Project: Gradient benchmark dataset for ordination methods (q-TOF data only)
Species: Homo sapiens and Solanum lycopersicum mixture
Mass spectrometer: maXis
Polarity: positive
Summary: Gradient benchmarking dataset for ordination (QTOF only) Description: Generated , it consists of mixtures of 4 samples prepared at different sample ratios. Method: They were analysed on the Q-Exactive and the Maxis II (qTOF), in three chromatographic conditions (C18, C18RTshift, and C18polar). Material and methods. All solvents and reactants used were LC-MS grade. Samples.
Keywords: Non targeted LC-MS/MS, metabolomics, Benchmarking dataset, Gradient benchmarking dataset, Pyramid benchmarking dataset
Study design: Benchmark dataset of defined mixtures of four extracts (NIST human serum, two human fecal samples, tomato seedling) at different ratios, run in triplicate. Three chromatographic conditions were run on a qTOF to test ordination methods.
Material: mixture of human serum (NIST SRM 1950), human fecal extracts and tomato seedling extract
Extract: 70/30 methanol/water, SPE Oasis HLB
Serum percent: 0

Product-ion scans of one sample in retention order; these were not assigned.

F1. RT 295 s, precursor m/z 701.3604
above 50% of base peak: 701.3691. below 15%: 105.0737 184.0275 184.0703 205.0825 211.1443 237.1067 267.1095 539.3197 685.4516.

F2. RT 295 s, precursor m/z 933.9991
above 50% of base peak: 187.1072 484.2214. 15-50%: 129.1022 209.0887 371.1374 456.2266 597.3080. below 15%: 171.1115 274.0810 485.2294.

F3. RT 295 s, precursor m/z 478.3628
above 50% of base peak: 104.1052. 15-50%: 132.1011 165.0886. below 15%: 109.0994 149.0939 149.1338 151.0762 166.0901 179.0721 205.1222.

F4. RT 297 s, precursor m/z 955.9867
above 50% of base peak: 334.1399. 15-50%: 335.1446 952.9932. below 15%: 187.1101 274.0859 343.1458 371.1397 597.3060 953.5020 954.0038.

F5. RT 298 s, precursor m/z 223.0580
above 50% of base peak: 191.0017 209.0093. 15-50%: 207.0323 214.9852. below 15%: 169.0343 191.9987 194.9946 198.9490 208.0296 210.0135.

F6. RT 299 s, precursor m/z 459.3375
above 50% of base peak: 177.1626 299.2567 419.2180. 15-50%: 109.0994 189.1627 195.0034 228.9795 308.9437 364.9667 435.1761.

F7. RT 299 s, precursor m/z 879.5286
above 50% of base peak: 299.2578 440.2769. 15-50%: 300.2607 422.2664. below 15%: 216.0642 268.2630 269.2675 379.2242 423.2710 441.2802.

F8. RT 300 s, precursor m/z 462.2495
above 50% of base peak: 299.2579 419.2169. 15-50%: 195.0021 300.2620 401.2059 420.2191. below 15%: 165.0899 176.9925 177.1637 435.1818.

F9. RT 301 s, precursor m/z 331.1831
above 50% of base peak: 215.1068. 15-50%: 173.0587 191.1075 197.0951 225.1264 229.1224 243.1378 267.1745 285.1849. below 15%: 216.1094.

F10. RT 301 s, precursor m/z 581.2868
above 50% of base peak: 245.2265 263.2364. 15-50%: 109.1002 163.1484 264.2411 337.2755. below 15%: 123.1151 146.0593 161.1322 246.2270.

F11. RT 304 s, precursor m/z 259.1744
above 50% of base peak: 215.1178. 15-50%: 134.0950 188.1028 229.1330 230.1409. below 15%: 122.0947 187.1212 201.1016 216.1387 243.1470.

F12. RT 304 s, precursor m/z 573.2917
above 50% of base peak: 313.2729. 15-50%: 155.0102 314.2760. below 15%: 98.9818 109.0290 173.0215 239.2397 261.0387 315.2787 335.0742.

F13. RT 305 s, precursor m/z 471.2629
above 50% of base peak: 299.2581. 15-50%: 155.0080 300.2594. below 15%: 95.0847 98.9829 121.0978 165.0897 173.0202 225.2243 243.2308.

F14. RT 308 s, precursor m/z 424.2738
above 50% of base peak: 252.2687. 15-50%: 253.2751 270.2799 322.3097. below 15%: 98.9827 108.0423 155.0069 201.1613 271.2881 350.2463.

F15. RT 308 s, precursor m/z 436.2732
above 50% of base peak: 264.2696. 15-50%: 265.2727 282.2821. below 15%: 95.0830 109.1002 155.0107 255.2109 283.2822 362.2539 418.2753.

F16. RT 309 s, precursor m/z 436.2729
above 50% of base peak: 264.2682. 15-50%: 265.2720 282.2785 362.2451. below 15%: 95.0848 98.9819 109.0994 155.0076 283.2830 436.2778.

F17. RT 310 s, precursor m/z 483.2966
above 50% of base peak: 311.2584. 15-50%: 109.1012 151.0731 312.2577 333.2360. below 15%: 98.9844 137.0558 149.1335 184.0695 311.2043.

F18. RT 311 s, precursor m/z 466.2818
above 50% of base peak: 325.2726. 15-50%: 151.0741 155.0102 191.1067 326.2758. below 15%: 98.9822 121.1004 205.1239 294.2763 311.2623.

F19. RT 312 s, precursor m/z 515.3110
above 50% of base peak: 261.2216. 15-50%: 93.0694 109.0996 121.0996 135.1153 145.1005 149.1314 243.2106 262.2259 335.2571.

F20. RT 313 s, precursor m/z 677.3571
above 50% of base peak: 515.3204. 15-50%: 516.3228. below 15%: 145.1015 264.2660 347.0939 347.1770 365.1090 405.2180 421.1326 675.3702.

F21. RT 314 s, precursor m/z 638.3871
above 50% of base peak: 134.0587 152.0700 313.2706. 15-50%: 239.2354 314.2773. below 15%: 117.0537 131.0864 135.0628 145.0482 203.1416.

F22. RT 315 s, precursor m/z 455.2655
above 50% of base peak: 155.0098. 15-50%: 98.9833. below 15%: 147.1131 173.0164 175.1498 187.1469 189.1600 191.1780 201.1642 313.2762.

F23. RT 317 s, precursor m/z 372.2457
above 50% of base peak: 123.0421. 15-50%: 131.0464 137.0230 149.0576 163.0767 175.0743 240.2687. below 15%: 147.0781 157.0635 161.0582.

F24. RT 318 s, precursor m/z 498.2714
above 50% of base peak: 313.2730. 15-50%: 314.2735. below 15%: 98.9843 110.0660 155.0103 165.0859 173.0192 179.0659 325.2733 326.2726.

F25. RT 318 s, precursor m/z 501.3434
above 50% of base peak: 104.1073 313.2734 314.2767 337.2733. 15-50%: 155.0079 156.0726 173.0209 326.2775 483.3450 499.3271.

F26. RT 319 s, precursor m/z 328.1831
above 50% of base peak: 103.0522 131.0480. 15-50%: 161.0575. below 15%: 107.0864 110.0551 123.0386 132.0505 135.0400 152.0905 240.1459.

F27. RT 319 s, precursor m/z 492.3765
above 50% of base peak: 104.1055. 15-50%: 132.1017 165.0906. below 15%: 105.1100 121.0976 179.0742 179.1067 401.1599 419.1887 437.1947.

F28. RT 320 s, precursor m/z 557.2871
above 50% of base peak: 239.2366 313.2734. 15-50%: 109.0997 257.2475 314.2775. below 15%: 95.0839 123.1148 191.0004 221.2246 240.2392.

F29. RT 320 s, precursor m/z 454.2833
above 50% of base peak: 313.2730. 15-50%: 314.2768. below 15%: 95.0826 98.9827 109.0997 123.1152 155.0103 239.2373 257.2474 282.2781.

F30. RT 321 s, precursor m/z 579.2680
above 50% of base peak: 353.2665. 15-50%: 249.0053 354.2694. below 15%: 115.0329 149.0226 212.9795 230.9928 341.0503 355.2728 481.3106.

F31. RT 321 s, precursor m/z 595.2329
above 50% of base peak: 264.9708 282.9794 300.9900 331.2163. 15-50%: 201.0048 246.9596 313.2058 369.2300 375.0271 387.2397.

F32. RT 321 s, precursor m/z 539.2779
above 50% of base peak: 537.3049. 15-50%: 109.0264 132.9962 191.0037. below 15%: 111.0405 136.0724 182.0803 209.0109 239.2362 313.2758.

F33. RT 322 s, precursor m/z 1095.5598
above 50% of base peak: 539.2886. 15-50%: 239.2364 537.3065 540.2933. below 15%: 191.0007 209.0090 257.2468 313.2738 538.3071 541.2863.

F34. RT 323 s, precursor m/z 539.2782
above 50% of base peak: 537.3043. below 15%: 109.0257 111.0399 127.0343 132.9952 189.1231 191.0015 239.2367 240.2383 313.2733.

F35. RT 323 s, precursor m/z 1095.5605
above 50% of base peak: 539.2885. 15-50%: 239.2373 313.2738 537.3025 540.2920. below 15%: 155.0689 190.9997 240.2344 538.3138 541.2911.

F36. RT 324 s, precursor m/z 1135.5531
above 50% of base peak: 353.2658 579.2817. 15-50%: 580.2833. below 15%: 230.9940 249.0025 313.2743 341.0519 354.2703 355.2742 581.2786.

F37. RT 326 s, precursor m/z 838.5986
above 50% of base peak: 255.2078. 15-50%: 95.0856 114.0922 127.1102 128.1134 161.1358 595.2498 820.5988 821.5928 836.5132.

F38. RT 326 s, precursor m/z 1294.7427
above 50% of base peak: 155.0693 255.2133 416.3499 417.3557. 15-50%: 213.1149 256.2087 273.2233 398.3427 423.2741 838.6148.

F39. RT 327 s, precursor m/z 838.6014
above 50% of base peak: 255.2115. 15-50%: 147.1143 161.1324 256.2110 257.2187 261.2186 820.6121 821.6069. below 15%: 107.0846 695.4842.

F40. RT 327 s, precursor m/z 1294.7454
above 50% of base peak: 155.0666 416.3528. 15-50%: 145.0471 191.0916 205.1076 213.1106 255.2111 256.2122 423.2783 838.6186.

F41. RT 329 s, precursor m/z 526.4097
above 50% of base peak: 130.0833 322.3123 385.3400. 15-50%: 114.0902 323.3111 367.3294 386.3461. below 15%: 147.1153 256.2616 411.3613.

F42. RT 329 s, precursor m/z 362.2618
above 50% of base peak: 123.0409. 15-50%: 86.0946 112.0740 124.0488 252.2365 337.2054 338.2040. below 15%: 109.0624 121.0620 339.2139.

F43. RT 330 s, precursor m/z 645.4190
above 50% of base peak: 203.0522. 15-50%: 465.3681 466.3693. below 15%: 177.0133 190.9510 203.0117 204.0578 205.0547 467.3775 622.0252.

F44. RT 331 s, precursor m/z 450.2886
above 50% of base peak: 278.2845. 15-50%: 165.0903 175.1131 279.2884 296.2959. below 15%: 313.2658 348.3252 376.2570 415.3279 450.2953.

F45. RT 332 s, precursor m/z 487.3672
above 50% of base peak: 313.2710. 15-50%: 155.0097 314.2781. below 15%: 98.9837 119.0853 165.0882 173.0193 190.9584 239.2395 335.2653.

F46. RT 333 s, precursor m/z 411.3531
above 50% of base peak: 149.0939 189.1265. 15-50%: 150.0988 175.1116. below 15%: 91.0543 173.1301 174.1031 190.1256 203.1418 411.3556.

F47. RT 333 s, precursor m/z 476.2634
above 50% of base peak: 165.0901 313.2738 433.2311. 15-50%: 195.0026 434.2354 449.1997. below 15%: 228.9794 308.9441 314.2776 415.2235.

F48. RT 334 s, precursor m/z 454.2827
above 50% of base peak: 313.2731. 15-50%: 282.2789 314.2762. below 15%: 98.9824 155.0093 173.0203 239.2366 257.2469 283.2826 315.2794.

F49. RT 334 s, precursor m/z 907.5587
above 50% of base peak: 313.2730 454.2921. 15-50%: 314.2767 436.2817 455.2956. below 15%: 216.0637 282.2788 393.2398 437.2848 456.2984.

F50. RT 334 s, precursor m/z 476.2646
above 50% of base peak: 313.2733 433.2325. 15-50%: 165.0910 195.0015 415.2227 434.2355. below 15%: 120.9651 308.9460 314.2791 449.1999.

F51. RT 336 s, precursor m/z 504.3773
above 50% of base peak: 104.1049 501.3516. 15-50%: 132.1000 502.3607. below 15%: 105.1085 133.1027 149.0097 268.2991 337.2719 338.2743.

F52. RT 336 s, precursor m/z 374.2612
above 50% of base peak: 123.0427. 15-50%: 163.0744. below 15%: 107.0487 124.0464 131.0469 137.0563 145.0630 149.0588 177.0927 301.1816.

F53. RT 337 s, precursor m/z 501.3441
above 50% of base peak: 104.1062 337.2708 499.3680. 15-50%: 132.1009 179.0692 200.9840 203.0667 338.2717. below 15%: 218.9939 363.2898.

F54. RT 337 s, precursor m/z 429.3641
above 50% of base peak: 149.0952 189.1255. 15-50%: 203.1440. below 15%: 147.1163 161.1007 165.0883 174.1044 175.1129 176.1203 190.1300.

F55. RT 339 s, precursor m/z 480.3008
above 50% of base peak: 165.0907 339.2898. 15-50%: 166.0931. below 15%: 95.0827 107.0843 149.1315 205.1209 308.2929 310.2718 340.2895.

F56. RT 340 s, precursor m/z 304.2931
above 50% of base peak: 212.2373. 15-50%: 91.0525. below 15%: 92.0570 107.0861 136.9334 154.9436 157.0738 161.1334 213.2405 302.3061.

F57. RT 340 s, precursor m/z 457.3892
above 50% of base peak: 116.0692 158.0813 398.3254. 15-50%: 165.0900 282.2792 313.2703 314.2730 380.3146 399.3317. below 15%: 381.3201.

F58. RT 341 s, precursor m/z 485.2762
above 50% of base peak: 313.2730. 15-50%: 314.2768. below 15%: 95.0822 98.9828 109.0993 155.0095 173.0200 239.2353 247.0573 257.2479.

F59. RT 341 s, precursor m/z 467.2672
above 50% of base peak: 149.0947 189.1273. 15-50%: 150.0988 175.1116 190.1311. below 15%: 155.0091 174.1038 203.1433 313.2732 411.3577.

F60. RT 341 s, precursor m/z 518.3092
above 50% of base peak: 459.2480. 15-50%: 104.1058 146.9845 313.2777 460.2486 515.3697. below 15%: 156.1304 165.0899 184.0738 516.3754.
